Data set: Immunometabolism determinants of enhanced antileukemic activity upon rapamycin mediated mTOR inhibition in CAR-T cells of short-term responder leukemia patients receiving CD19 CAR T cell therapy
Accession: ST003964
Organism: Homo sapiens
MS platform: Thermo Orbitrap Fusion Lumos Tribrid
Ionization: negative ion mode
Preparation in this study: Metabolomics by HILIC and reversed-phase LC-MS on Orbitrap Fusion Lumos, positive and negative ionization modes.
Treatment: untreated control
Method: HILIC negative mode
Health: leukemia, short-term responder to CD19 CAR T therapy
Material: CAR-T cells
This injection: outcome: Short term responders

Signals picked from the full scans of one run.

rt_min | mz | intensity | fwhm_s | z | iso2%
8.25 | 106.9809 | 5.0e4 | 10 | - | -
8.26 | 79.9573 | 2.4e5 | 11 | - | -
8.26 | 224.9167 | 6.8e4 | 10 | - | -
8.26 | 287.9783 | 6.2e4 | 5 | - | -
8.26 | 298.9566 | 5.3e4 | 9 | - | -
8.27 | 582.3785 | 1.5e5 | 3 | 1 | -
8.28 | 293.9507 | 4.4e4 | 8 | - | -
8.30 | 192.0666 | 5.1e4 | 5 | - | -
8.30 | 580.3631 | 4.5e4 | 4 | - | -
8.33 | 287.9788 | 7.8e4 | 5 | - | -
8.33 | 464.3150 | 6.2e4 | 6 | - | -
8.34 | 554.3471 | 9.7e4 | 3 | 1 | -
8.34 | 151.0612 | 2.3e5 | 8 | - | -
8.36 | 500.2788 | 4.9e4 | 5 | - | -
8.37 | 144.9234 | 5.0e4 | 14 | - | -
8.39 | 156.9976 | 7.8e4 | 33 | - | -
8.39 | 98.9720 | 5.8e4 | 27 | - | -
8.39 | 436.2838 | 5.2e4 | 5 | 1 | -
8.40 | 102.0098 | 2.9e5 | 4 | - | -
8.40 | 262.0867 | 2.5e5 | 24 | - | -
8.40 | 235.0758 | 1.2e5 | 37 | - | -
8.40 | 237.9498 | 8.3e4 | 22 | - | -
8.40 | 118.9269 | 5.6e4 | 30 | - | -
8.41 | 788.5467 | 1.3e5 | 9 | 1 | -
8.41 | 137.9866 | 1.1e5 | 16 | - | -
8.41 | 154.9474 | 6.8e4 | 24 | - | -
8.42 | 172.9579 | 3.4e5 | 23 | - | -
8.42 | 272.8832 | 1.9e5 | 19 | - | -
8.42 | 96.9763 | 1.4e5 | 29 | - | -
8.42 | 174.9539 | 6.8e4 | 22 | - | -
8.42 | 116.9342 | 6.4e4 | 7 | - | -
8.42 | 115.9207 | 6.2e4 | 25 | - | -
8.42 | 314.9299 | 4.6e4 | 20 | - | -
8.43 | 235.9536 | 2.8e5 | 21 | - | -
8.43 | 194.9059 | 1.8e5 | 21 | - | -
8.43 | 232.9247 | 1.4e5 | 22 | - | -
8.43 | 100.9336 | 1.2e5 | 24 | - | -
8.43 | 313.9311 | 1.2e5 | 20 | - | -
8.43 | 286.9120 | 9.8e4 | 21 | - | -
8.43 | 278.0005 | 8.5e4 | 21 | - | -
8.43 | 236.9530 | 7.5e4 | 21 | - | -
8.43 | 265.0500 | 5.5e4 | 17 | - | -
8.43 | 276.0660 | 4.6e4 | 30 | - | -
8.43 | 208.9346 | 3.4e5 | 21 | - | -
8.43 | 210.9313 | 1.7e5 | 6 | - | -
8.43 | 255.0471 | 6.1e4 | 12 | - | -
8.43 | 288.9088 | 4.8e4 | 21 | - | -
8.44 | 250.9816 | 5.7e4 | 5 | - | -
8.46 | 287.9791 | 7.0e4 | 8 | - | -
8.48 | 222.1347 | 5.7e5 | 4 | 1 | -
8.48 | 178.0510 | 2.9e5 | 4 | 1 | -
8.48 | 129.9968 | 7.6e4 | 7 | - | -
8.49 | 480.3100 | 8.0e4 | 4 | 1 | -
8.52 | 290.9688 | 3.4e5 | 7 | - | -
8.52 | 341.9661 | 1.3e5 | 6 | 1 | -
8.53 | 759.5193 | 2.7e5 | 5 | 1 | -
8.53 | 330.0693 | 6.6e4 | 5 | - | -
8.53 | 757.5039 | 4.6e4 | 4 | - | -
8.53 | 788.5464 | 2.0e5 | 4 | 1 | 13
8.53 | 116.9343 | 5.7e4 | 5 | - | -
8.54 | 213.8798 | 7.8e4 | 7 | - | -
8.55 | 155.8657 | 5.1e5 | 3 | - | -
8.55 | 170.8333 | 4.5e5 | 3 | - | -
8.55 | 123.9020 | 4.3e5 | 235 | - | -
8.55 | 168.8362 | 2.7e5 | 3 | - | -
8.55 | 194.9059 | 2.3e5 | 6 | - | -
8.55 | 172.8306 | 2.3e5 | 3 | - | -
8.55 | 169.8341 | 1.7e5 | 5 | - | -
8.55 | 201.8021 | 1.6e5 | 2 | - | -
8.55 | 275.0360 | 1.6e5 | 3 | - | -
8.55 | 167.8367 | 1.4e5 | 5 | - | -
8.55 | 329.1527 | 1.2e5 | 3 | 1 | 32
8.55 | 236.9529 | 1.0e5 | 3 | - | -
8.55 | 174.8286 | 1.0e5 | 3 | - | -
8.55 | 196.0285 | 1.0e5 | 5 | - | -
8.55 | 292.0609 | 9.9e4 | 85 | - | -
8.55 | 172.8425 | 9.6e4 | 2 | - | -
8.55 | 154.8688 | 9.4e4 | 3 | - | -
8.55 | 371.1049 | 9.3e4 | 3 | - | -
8.55 | 193.8156 | 9.2e4 | 2 | - | -
8.55 | 245.1031 | 7.8e4 | 128 | - | -
8.55 | 171.8315 | 7.5e4 | 6 | - | -
8.55 | 731.4882 | 6.4e4 | 3 | 1 | -
8.55 | 224.0678 | 6.0e4 | 4 | - | -
8.55 | 398.1045 | 5.6e4 | 3 | - | -
8.55 | 277.0329 | 5.0e4 | 3 | - | -
8.55 | 261.9554 | 5.0e4 | 3 | - | -
8.55 | 411.1081 | 4.8e4 | 3 | - | -
8.55 | 119.9470 | 4.7e4 | 3 | - | -
8.55 | 188.0929 | 4.6e4 | 4 | - | -
8.55 | 112.9897 | 4.5e4 | 18 | - | -
8.56 | 92.9281 | 5.6e5 | 3 | - | -
8.56 | 132.9003 | 5.1e5 | 4 | - | -
8.56 | 223.0288 | 5.0e5 | 3 | - | -
8.56 | 225.0262 | 4.1e5 | 2 | - | -
8.56 | 94.9251 | 4.0e5 | 3 | - | -
8.56 | 213.0171 | 3.0e5 | 3 | 1 | -
8.56 | 160.9356 | 2.6e5 | 9 | - | -
8.56 | 239.9055 | 2.5e5 | 3 | 1 | 63
8.56 | 173.0042 | 2.2e5 | 7 | - | -
